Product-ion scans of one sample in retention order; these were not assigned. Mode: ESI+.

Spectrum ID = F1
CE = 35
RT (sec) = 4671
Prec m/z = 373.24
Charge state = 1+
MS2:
262.3241 | 4
265.2437 | 13
269.3269 | 6
271.0208 | 5
278.7464 | 7
280.2331 | 5
281.2227 | 12
285.2290 | 8
297.3400 | 3
336.6784 | 5
337.3173 | 13
354.2931 | 44
355.2460 | 100
364.7981 | 5

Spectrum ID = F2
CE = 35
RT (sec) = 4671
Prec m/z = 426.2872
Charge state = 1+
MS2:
139.0662 | 11
187.2086 | 9
211.1053 | 12
281.2663 | 32
324.7180 | 5
359.2193 | 6
374.9093 | 24
382.3809 | 20
387.3387 | 7
390.4433 | 20
391.1120 | 11
408.1997 | 100
409.2264 | 9
411.1011 | 12

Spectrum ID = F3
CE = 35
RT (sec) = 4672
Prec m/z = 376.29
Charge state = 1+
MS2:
121.0470 | 5
127.0991 | 8
152.8373 | 9
220.1898 | 10
265.9391 | 6
279.2463 | 6
309.1456 | 9
318.1231 | 9
320.3264 | 10
330.3723 | 6
331.2198 | 26
341.2675 | 56
358.3495 | 67
359.1396 | 100

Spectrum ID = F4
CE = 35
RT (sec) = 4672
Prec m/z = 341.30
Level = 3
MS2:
121.0021 | 40
145.1082 | 19
149.1889 | 46
166.8186 | 21
172.8765 | 30
201.2024 | 15
203.4372 | 31
205.1368 | 19
233.4315 | 49
244.3860 | 28
247.4279 | 68
251.2268 | 87
271.3286 | 87
323.2595 | 100

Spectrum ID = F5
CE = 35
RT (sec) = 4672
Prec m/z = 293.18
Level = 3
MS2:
121.0930 | 23
135.3791 | 11
136.0866 | 37
185.3344 | 14
195.1417 | 21
197.1397 | 22
216.7881 | 10
235.3143 | 17
239.2843 | 23
249.5927 | 13
251.2650 | 13
265.0981 | 10
275.2507 | 100
284.1015 | 10

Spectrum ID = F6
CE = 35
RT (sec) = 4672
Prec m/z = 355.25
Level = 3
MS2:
155.9122 | 18
174.3064 | 6
183.3911 | 11
196.1376 | 18
262.0390 | 17
276.9990 | 9
280.2757 | 11
298.2162 | 20
309.4396 | 8
337.2852 | 100

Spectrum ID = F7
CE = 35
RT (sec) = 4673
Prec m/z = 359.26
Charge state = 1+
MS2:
109.1043 | 3
157.1180 | 3
201.1709 | 3
225.0490 | 2
247.0596 | 3
251.1494 | 13
310.1778 | 3
315.2901 | 2
323.3762 | 7
328.7047 | 2
341.2429 | 100

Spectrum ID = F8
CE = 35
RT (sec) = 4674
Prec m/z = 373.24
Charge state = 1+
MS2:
190.9760 | 3
229.2540 | 7
243.1637 | 4
257.3066 | 8
265.2687 | 6
267.1354 | 3
271.2819 | 5
279.3356 | 11
281.3341 | 6
327.3253 | 3
337.2585 | 10
355.2727 | 100
356.2433 | 3
357.0726 | 5

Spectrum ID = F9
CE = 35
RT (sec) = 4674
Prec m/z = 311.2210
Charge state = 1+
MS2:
127.0673 | 3
195.0758 | 2
197.1970 | 3
211.2253 | 3
253.1415 | 14
265.1937 | 2
275.1711 | 13
293.1626 | 100

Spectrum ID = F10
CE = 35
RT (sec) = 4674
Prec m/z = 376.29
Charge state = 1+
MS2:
131.1127 | 5
187.0824 | 6
250.2440 | 7
253.1071 | 5
269.8422 | 5
283.9593 | 6
285.7995 | 17
305.1900 | 8
309.2116 | 7
332.2634 | 9
340.3329 | 15
341.4029 | 100
345.2507 | 4
358.8452 | 99

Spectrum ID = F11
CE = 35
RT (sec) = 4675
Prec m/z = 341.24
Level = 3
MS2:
121.0576 | 5
125.2286 | 8
138.8615 | 6
159.1338 | 5
173.0821 | 5
198.9756 | 5
229.0549 | 5
232.6591 | 5
233.4323 | 7
247.2773 | 12
251.1575 | 15
259.6479 | 7
281.8606 | 7
323.2570 | 100

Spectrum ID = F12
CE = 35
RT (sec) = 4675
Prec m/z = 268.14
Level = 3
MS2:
184.0403 | 2
212.0476 | 100
252.2281 | 7

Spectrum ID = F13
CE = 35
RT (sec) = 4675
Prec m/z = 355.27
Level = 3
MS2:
151.8143 | 10
158.8770 | 11
187.9691 | 15
188.8701 | 7
211.1758 | 14
239.3263 | 9
243.5088 | 17
261.2763 | 17
278.8812 | 15
280.0965 | 12
281.1553 | 9
309.3610 | 32
316.1238 | 9
337.2397 | 100

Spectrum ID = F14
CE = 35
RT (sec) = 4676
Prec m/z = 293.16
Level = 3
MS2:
99.0955 | 15
137.0892 | 13
141.1691 | 15
153.0569 | 29
155.4490 | 15
169.1712 | 18
191.1647 | 15
195.3053 | 20
209.1176 | 39
217.1958 | 11
235.4617 | 5
247.1700 | 11
265.2465 | 26
275.2235 | 100

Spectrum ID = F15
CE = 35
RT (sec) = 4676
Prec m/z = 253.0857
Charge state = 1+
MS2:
103.1307 | 19
129.0616 | 17
135.0732 | 10
150.9588 | 100
169.1445 | 9
175.0332 | 10
179.0173 | 17
197.1350 | 21
199.1777 | 7
211.2493 | 9
217.2685 | 32
225.1933 | 10
235.2440 | 96
238.0050 | 11

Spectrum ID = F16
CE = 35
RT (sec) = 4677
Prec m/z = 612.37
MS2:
221.2373 | 2
223.2410 | 5
264.2163 | 2
309.0193 | 4
401.2392 | 7
431.2672 | 2
491.1492 | 3
507.3333 | 3
532.9626 | 4
568.1038 | 3
595.2199 | 100

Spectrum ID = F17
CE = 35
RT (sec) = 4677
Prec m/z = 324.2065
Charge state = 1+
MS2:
212.0393 | 4
268.2443 | 100

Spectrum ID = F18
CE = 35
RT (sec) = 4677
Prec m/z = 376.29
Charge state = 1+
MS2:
142.8583 | 7
155.9319 | 15
183.1971 | 8
199.2420 | 29
215.1737 | 14
226.9151 | 15
255.0296 | 7
285.1589 | 28
308.7122 | 17
316.0315 | 16
327.3491 | 42
341.3676 | 68
358.1864 | 52
359.0418 | 100

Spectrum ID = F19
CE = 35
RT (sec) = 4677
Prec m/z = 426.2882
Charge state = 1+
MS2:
151.0293 | 15
188.2412 | 18
281.1903 | 12
339.1840 | 24
357.0821 | 15
376.8382 | 15
378.3029 | 17
380.9850 | 15
382.1789 | 20
385.2754 | 22
403.0482 | 31
407.4449 | 43
408.1608 | 100
409.2735 | 18

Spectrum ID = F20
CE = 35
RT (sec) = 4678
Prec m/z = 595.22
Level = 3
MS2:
177.9794 | 23
268.9708 | 54
295.2759 | 39
299.3323 | 42
312.9078 | 33
359.1102 | 23
385.3062 | 62
397.8597 | 28
447.0964 | 35
463.0656 | 51
489.2023 | 23
491.1416 | 100
507.1266 | 41
551.3008 | 26

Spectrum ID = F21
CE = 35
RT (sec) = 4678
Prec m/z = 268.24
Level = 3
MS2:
212.1228 | 100
252.1926 | 7

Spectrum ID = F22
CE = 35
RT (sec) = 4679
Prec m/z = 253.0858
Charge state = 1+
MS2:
92.9559 | 8
100.9651 | 3
127.0557 | 17
151.0128 | 100
151.9629 | 6
167.2075 | 4
191.1745 | 4
195.0178 | 11
207.2184 | 5
211.0278 | 5
222.8049 | 6
225.1945 | 30
235.0665 | 41
238.2460 | 8

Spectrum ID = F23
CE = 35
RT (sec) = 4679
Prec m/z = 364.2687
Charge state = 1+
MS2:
120.9499 | 10
149.0660 | 10
151.1638 | 9
185.1471 | 26
203.0825 | 13
253.1823 | 9
259.0919 | 8
304.3093 | 15
305.3158 | 48
323.3738 | 10
328.7961 | 17
335.3649 | 8
346.0529 | 100
346.9386 | 33

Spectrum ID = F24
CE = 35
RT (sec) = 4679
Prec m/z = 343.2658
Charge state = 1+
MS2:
307.1173 | 4
325.3242 | 100

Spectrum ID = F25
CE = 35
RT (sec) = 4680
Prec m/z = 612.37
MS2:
400.9833 | 3
507.1212 | 2
551.3121 | 3
594.7680 | 11
595.4051 | 100

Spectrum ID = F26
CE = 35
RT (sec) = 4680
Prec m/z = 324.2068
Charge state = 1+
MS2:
212.0632 | 2
268.1514 | 100

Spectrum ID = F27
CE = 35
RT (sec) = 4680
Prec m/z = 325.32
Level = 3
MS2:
123.1427 | 14
135.2386 | 8
142.7813 | 8
145.0783 | 9
156.7112 | 10
158.9555 | 9
177.4370 | 8
185.0012 | 8
197.2844 | 9
211.1288 | 15
225.2203 | 16
247.2688 | 51
251.3129 | 8
307.3229 | 100

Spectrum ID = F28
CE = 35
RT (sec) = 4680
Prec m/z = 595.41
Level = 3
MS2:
208.5633 | 49
269.1972 | 51
271.0079 | 42
277.1587 | 32
281.1121 | 24
313.0500 | 94
321.0959 | 29
367.2142 | 28
403.2022 | 35
447.2626 | 43
454.7963 | 37
463.1385 | 21
491.4170 | 66
507.3782 | 100

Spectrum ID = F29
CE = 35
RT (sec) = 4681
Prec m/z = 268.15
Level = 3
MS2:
212.0501 | 100
252.2006 | 3

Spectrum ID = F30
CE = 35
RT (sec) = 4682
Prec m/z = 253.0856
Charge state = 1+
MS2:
95.0866 | 10
109.0305 | 7
135.0165 | 4
137.1622 | 7
138.9586 | 6
150.9812 | 100
183.0766 | 12
191.1098 | 9
195.1145 | 6
211.1258 | 11
217.1338 | 18
225.1717 | 5
235.0366 | 58
238.0775 | 9

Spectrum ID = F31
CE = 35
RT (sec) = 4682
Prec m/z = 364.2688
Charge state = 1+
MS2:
112.9440 | 11
135.0702 | 30
140.9585 | 15
164.8976 | 14
203.1992 | 14
234.0423 | 21
237.0842 | 21
279.9893 | 11
305.2163 | 15
315.0786 | 18
328.3314 | 45
329.1617 | 11
346.0936 | 100
347.1554 | 95

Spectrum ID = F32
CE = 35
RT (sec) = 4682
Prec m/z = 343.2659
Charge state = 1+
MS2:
307.3427 | 4
325.2780 | 100

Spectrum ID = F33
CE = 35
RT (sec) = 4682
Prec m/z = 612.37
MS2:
313.1699 | 3
489.0927 | 2
491.4744 | 4
595.2747 | 100

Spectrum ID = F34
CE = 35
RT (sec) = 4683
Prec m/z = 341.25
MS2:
121.0345 | 5
247.3002 | 5
323.2873 | 100

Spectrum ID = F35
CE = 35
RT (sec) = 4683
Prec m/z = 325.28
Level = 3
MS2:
109.0621 | 5
123.2284 | 6
172.8571 | 11
183.2820 | 6
197.1512 | 7
201.1959 | 6
211.0493 | 21
225.1137 | 18
229.3384 | 5
241.0836 | 6
247.2672 | 44
251.1366 | 6
255.2931 | 6
307.2925 | 100

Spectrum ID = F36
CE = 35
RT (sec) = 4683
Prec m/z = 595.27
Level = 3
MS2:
220.9191 | 16
232.6949 | 20
251.1821 | 16
264.9127 | 30
299.2565 | 32
305.0570 | 14
312.6945 | 13
313.5167 | 10
387.1478 | 10
403.1545 | 12
459.1458 | 9
489.2706 | 15
491.2465 | 100
507.3636 | 57

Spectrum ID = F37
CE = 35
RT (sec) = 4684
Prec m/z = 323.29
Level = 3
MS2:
121.1164 | 10
135.0078 | 31
169.0862 | 19
181.0991 | 17
183.1804 | 27
189.2601 | 12
211.0899 | 10
239.2251 | 10
247.1855 | 25
257.2554 | 20
263.1395 | 11
267.3261 | 13
281.2437 | 39
305.2562 | 100

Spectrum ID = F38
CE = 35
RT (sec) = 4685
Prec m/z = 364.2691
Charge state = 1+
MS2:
125.1038 | 16
126.9735 | 13
136.9689 | 27
149.1375 | 15
193.1519 | 35
225.0813 | 16
237.1239 | 16
249.0834 | 28
277.2639 | 13
305.2471 | 100
328.3898 | 27
329.1664 | 18
346.0877 | 92
347.2968 | 64

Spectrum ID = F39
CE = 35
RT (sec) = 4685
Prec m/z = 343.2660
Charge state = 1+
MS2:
247.2967 | 2
307.3423 | 4
325.2865 | 100

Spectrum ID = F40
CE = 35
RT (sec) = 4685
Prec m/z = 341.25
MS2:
121.0069 | 3
160.9278 | 2
163.2004 | 2
174.9773 | 3
247.2969 | 6
305.2819 | 3
323.2581 | 100

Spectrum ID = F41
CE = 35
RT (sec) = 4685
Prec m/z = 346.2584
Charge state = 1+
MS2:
191.2039 | 25
198.9186 | 16
209.0483 | 15
211.1680 | 35
227.2224 | 18
253.2779 | 18
275.2328 | 46
279.0829 | 16
297.2239 | 69
310.0163 | 27
310.7885 | 45
328.0699 | 100
328.8604 | 36
337.3159 | 24

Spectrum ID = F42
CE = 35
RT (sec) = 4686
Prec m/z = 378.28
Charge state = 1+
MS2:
116.9626 | 11
154.9930 | 11
161.1512 | 20
199.1426 | 26
231.8523 | 17
234.0150 | 13
241.0738 | 20
254.7540 | 23
288.9189 | 16
304.3182 | 17
341.9566 | 14
343.1127 | 15
360.2462 | 100
361.2218 | 68

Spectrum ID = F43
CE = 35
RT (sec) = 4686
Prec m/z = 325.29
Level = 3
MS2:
95.1248 | 6
128.9095 | 5
142.8546 | 6
165.1426 | 6
169.1289 | 6
171.0455 | 6
173.1149 | 9
195.0558 | 7
207.4108 | 5
211.2039 | 7
225.1254 | 8
247.2669 | 54
289.0692 | 6
307.2310 | 100

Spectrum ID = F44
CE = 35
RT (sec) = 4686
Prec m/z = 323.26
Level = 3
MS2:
122.9737 | 24
132.9884 | 26
147.1852 | 12
170.8836 | 29
174.9704 | 24
179.2190 | 10
183.1493 | 28
196.9251 | 55
245.1912 | 22
281.3247 | 26
283.5211 | 21
287.3279 | 32
303.4700 | 28
305.1027 | 100

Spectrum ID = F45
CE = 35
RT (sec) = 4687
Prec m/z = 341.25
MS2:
135.0074 | 5
169.1754 | 2
189.1292 | 2
210.9938 | 3
259.2914 | 2
323.2586 | 100

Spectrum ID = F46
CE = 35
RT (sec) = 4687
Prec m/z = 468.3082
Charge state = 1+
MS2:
184.0190 | 94
249.2212 | 3
401.3957 | 4
439.8724 | 2
449.2411 | 2
450.5116 | 100

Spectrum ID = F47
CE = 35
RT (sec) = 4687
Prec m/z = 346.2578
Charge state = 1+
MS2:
185.0829 | 15
225.2572 | 18
227.1940 | 13
235.2446 | 30
253.0634 | 12
257.2698 | 14
275.2704 | 30
293.2115 | 26
295.2153 | 15
297.1953 | 16
309.9316 | 11
311.0397 | 39
328.3275 | 100
329.1882 | 14

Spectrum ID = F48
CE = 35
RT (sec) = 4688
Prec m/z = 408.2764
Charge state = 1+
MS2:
128.8729 | 24
154.9496 | 17
227.0824 | 70
245.2297 | 59
337.0516 | 72
362.7712 | 55
390.2580 | 16
391.1169 | 100

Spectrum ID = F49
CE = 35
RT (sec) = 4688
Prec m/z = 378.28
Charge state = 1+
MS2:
110.8784 | 28
120.9706 | 17
122.9258 | 12
137.1239 | 24
149.1033 | 18
181.2195 | 26
224.8680 | 27
238.2244 | 14
294.0655 | 12
304.2778 | 46
342.8052 | 74
359.2491 | 19
360.4417 | 100
361.1883 | 65

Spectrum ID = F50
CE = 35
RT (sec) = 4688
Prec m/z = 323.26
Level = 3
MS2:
128.8130 | 18
148.9398 | 12
151.0023 | 13
163.0797 | 10
169.0829 | 9
177.2038 | 8
182.9843 | 37
185.2185 | 8
209.1045 | 18
245.2086 | 19
247.3106 | 40
281.0199 | 9
287.4671 | 8
305.2990 | 100

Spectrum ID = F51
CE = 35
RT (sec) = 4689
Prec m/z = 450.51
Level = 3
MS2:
148.5820 | 3
174.5003 | 5
180.9993 | 3
365.5259 | 6
391.2672 | 100

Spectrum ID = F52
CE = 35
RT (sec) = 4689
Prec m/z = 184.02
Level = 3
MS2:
60.0028 | 11
70.8626 | 5
85.9245 | 100
124.8775 | 78
165.9914 | 16

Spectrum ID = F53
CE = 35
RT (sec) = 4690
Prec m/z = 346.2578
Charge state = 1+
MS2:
113.0482 | 14
184.9820 | 11
216.9798 | 10
227.0214 | 40
235.1108 | 100
247.0999 | 13
275.1719 | 18
293.3618 | 47
328.0759 | 13
329.2302 | 62

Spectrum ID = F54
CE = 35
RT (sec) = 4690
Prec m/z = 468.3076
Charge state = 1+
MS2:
184.0483 | 96
450.4175 | 100

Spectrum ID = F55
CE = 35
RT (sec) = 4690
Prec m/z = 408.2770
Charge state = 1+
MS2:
236.1456 | 10
247.2405 | 10
285.1703 | 10
299.2563 | 13
304.0189 | 8
323.1787 | 12
334.1740 | 6
344.1931 | 10
355.6675 | 9
359.1870 | 27
373.0131 | 18
377.2184 | 8
390.3387 | 100
391.1040 | 17

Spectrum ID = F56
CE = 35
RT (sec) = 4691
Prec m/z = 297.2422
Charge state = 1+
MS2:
108.9791 | 2
197.1980 | 3
237.2079 | 3
239.1782 | 10
243.1981 | 2
261.0663 | 4
279.3087 | 100

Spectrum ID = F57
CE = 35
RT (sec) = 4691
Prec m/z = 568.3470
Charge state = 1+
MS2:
313.1570 | 2
447.1230 | 2
551.2132 | 100

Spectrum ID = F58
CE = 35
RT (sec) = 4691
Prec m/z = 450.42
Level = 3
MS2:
255.2865 | 52
267.1152 | 18
391.2932 | 100
432.4245 | 27

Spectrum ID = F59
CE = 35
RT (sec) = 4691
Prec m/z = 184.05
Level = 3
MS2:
85.9277 | 100
125.0146 | 27
165.9098 | 7

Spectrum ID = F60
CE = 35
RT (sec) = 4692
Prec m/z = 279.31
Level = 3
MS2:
109.1125 | 9
121.2169 | 8
137.2608 | 8
163.2771 | 18
165.1430 | 12
173.1119 | 7
183.0260 | 10
187.2126 | 8
219.2240 | 7
221.2024 | 27
233.2723 | 11
237.3386 | 12
243.2716 | 35
261.1461 | 100

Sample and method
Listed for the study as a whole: food metagenome, blank sample
MS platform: LTQ-FT (Thermo Fisher Scientific)
Sample: food: Liquid milk; organism: food metagenome
Project: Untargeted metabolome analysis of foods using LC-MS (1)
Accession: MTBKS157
